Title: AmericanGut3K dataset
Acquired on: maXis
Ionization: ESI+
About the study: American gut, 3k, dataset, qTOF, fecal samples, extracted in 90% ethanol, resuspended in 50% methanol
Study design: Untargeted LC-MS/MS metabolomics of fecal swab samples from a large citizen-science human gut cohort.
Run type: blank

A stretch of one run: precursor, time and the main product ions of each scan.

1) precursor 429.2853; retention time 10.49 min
质荷比|相对强度
429.2818|31
427.4562|4
427.3042|100
426.9679|4
415.2116|4
383.2104|4
382.1555|5
358.9369|5
321.9536|4
271.1180|5
226.9573|8
214.1196|5
198.9894|7
190.9097|4
189.0488|6
90.9732|4

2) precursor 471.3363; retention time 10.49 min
质荷比|相对强度
469.2936|82
468.3443|45
445.3053|52
433.0034|60
428.9769|62
427.2644|52
411.8455|100
383.8883|45
268.8079|55
200.9550|87
148.9853|65
141.1623|52

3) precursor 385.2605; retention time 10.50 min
质荷比|相对强度
385.2561|100
383.2852|72
383.2103|20
383.1267|24
382.9046|15
379.9398|17
364.9915|15
342.2003|20
341.1901|59
339.2646|20
338.3238|17
318.9960|15
284.1417|15
227.0916|16
201.0762|19
135.0053|17
90.9758|44

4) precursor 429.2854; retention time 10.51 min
质荷比|相对强度
427.3034|100
427.2624|9
427.2325|10
413.2462|7
388.9394|6
386.9793|6
383.2405|4
381.2649|5
369.2267|4
362.9248|4
337.1722|4
336.3170|5
283.0514|5
273.1334|4
260.0737|4
222.9759|6
194.9818|6
90.9758|10
